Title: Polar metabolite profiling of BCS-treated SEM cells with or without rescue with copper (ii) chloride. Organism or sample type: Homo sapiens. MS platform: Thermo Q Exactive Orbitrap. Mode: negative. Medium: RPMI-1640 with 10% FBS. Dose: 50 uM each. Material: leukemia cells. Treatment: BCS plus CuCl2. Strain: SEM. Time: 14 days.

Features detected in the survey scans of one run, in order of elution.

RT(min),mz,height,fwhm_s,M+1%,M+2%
2.06,363.182,2.4e5,22,-,-
2.06,221.046,2.3e5,7,-,-
2.06,313.145,2.2e5,6,-,-
2.06,355.249,2.2e5,10,-,-
2.06,288.045,2.0e5,11,-,-
2.06,316.040,1.9e5,8,-,-
2.06,270.207,1.8e5,7,-,-
2.06,74.007,1.6e5,6,-,-
2.06,524.279,1.6e5,6,-,-
2.06,305.176,1.6e5,12,-,-
2.06,117.035,1.5e5,6,-,-
2.06,267.124,1.3e5,9,-,-
2.06,437.267,1.3e5,7,-,-
2.06,336.091,1.2e5,6,-,-
2.06,311.093,1.2e5,7,-,-
2.06,247.055,1.1e5,9,-,-
2.06,332.035,1.1e5,4,-,-
2.08,591.945,8.9e5,9,30,18
2.08,331.192,6.7e5,22,30,-
2.08,584.358,5.8e5,9,31,-
2.08,371.114,5.0e5,9,26,-
2.08,347.187,4.3e5,22,26,-
2.08,553.207,3.9e5,10,31,-
2.08,555.225,3.7e5,9,35,-
2.08,327.218,3.4e5,13,35,-
2.08,569.205,3.2e5,10,36,-
2.08,582.343,3.1e5,7,32,-
2.08,303.948,2.6e5,7,-,-
2.08,575.950,2.2e5,10,30,21
2.08,343.119,1.9e5,16,-,-
2.08,301.011,1.7e5,7,-,-
2.08,339.182,1.3e5,12,-,-
2.08,249.047,1.3e5,6,-,-
2.08,279.045,1.4e6,7,10,-
2.08,149.010,1.3e6,9,-,-
2.08,333.207,1.1e6,11,-,-
2.08,166.041,1.1e6,9,-,-
2.08,323.035,7.8e5,7,12,-
2.08,355.119,5.5e5,11,-,-
2.08,253.181,5.1e5,8,-,-
2.08,177.092,3.0e5,12,-,-
2.08,173.118,3.0e5,13,-,-
2.08,318.968,3.0e5,9,-,-
2.08,153.092,2.8e5,12,-,-
2.08,362.958,2.4e5,9,-,-
2.08,199.134,2.1e5,21,-,-
2.08,221.082,2.0e5,12,-,-
2.08,242.052,1.7e5,7,-,-
2.08,125.097,1.5e5,12,-,-
2.08,323.150,1.5e5,15,-,-
2.08,305.140,1.4e5,16,-,-
2.08,282.021,1.3e5,7,-,-
2.08,309.062,1.3e5,7,-,-
2.08,139.077,1.3e5,13,-,-
2.08,290.024,1.2e5,6,-,-
2.08,856.615,1.2e5,6,-,-
2.08,291.045,1.2e5,4,-,-
2.08,263.165,1.2e5,12,-,-
2.08,446.898,1.1e5,10,-,-
2.08,287.129,1.1e5,10,-,-
2.10,358.138,1.6e5,16,-,-
2.10,249.077,1.1e5,9,-,-
2.11,163.113,3.7e5,107,-,-
2.11,482.254,2.9e5,12,49,-
2.11,182.010,1.9e5,21,-,-
2.11,293.140,1.7e5,19,-,-
2.11,249.171,1.6e5,14,-,-
2.11,272.050,1.5e5,9,-,-
2.11,220.147,1.4e5,13,-,-
2.11,185.987,1.3e5,6,-,-
2.11,251.129,1.2e5,10,-,-
2.11,345.229,1.2e5,10,-,-
2.11,886.558,1.1e5,6,-,-
2.12,329.176,1.3e6,9,28,-
2.12,344.027,9.6e5,8,16,-
2.12,329.140,5.7e5,9,27,-
2.12,471.069,2.2e5,9,-,-
2.12,334.211,2.1e5,14,-,-
2.12,557.241,1.9e5,9,27,-
2.13,329.234,1.0e6,8,20,-
2.13,141.092,4.4e5,10,-,-
2.13,359.151,4.3e5,16,25,-
2.13,556.327,4.2e5,9,29,-
2.13,170.986,3.4e5,7,-,-
2.13,378.023,2.9e5,8,-,-
2.13,289.145,2.8e5,12,-,-
2.13,168.984,2.7e5,9,-,-
2.13,214.018,2.6e5,7,-,-
2.13,209.046,2.5e5,9,-,-
2.13,513.177,1.9e5,7,37,-
2.13,341.197,1.5e5,15,-,-
2.13,263.023,1.3e5,7,-,-
2.13,127.113,1.3e5,6,-,-
2.13,241.108,1.3e5,19,-,-
2.13,254.023,1.3e5,7,-,-
2.13,254.052,1.1e5,6,-,-
2.15,272.062,2.8e5,6,-,-
2.15,497.181,1.7e5,7,44,-
2.15,307.112,1.2e5,7,-,-
2.15,318.056,1.1e5,6,-,-
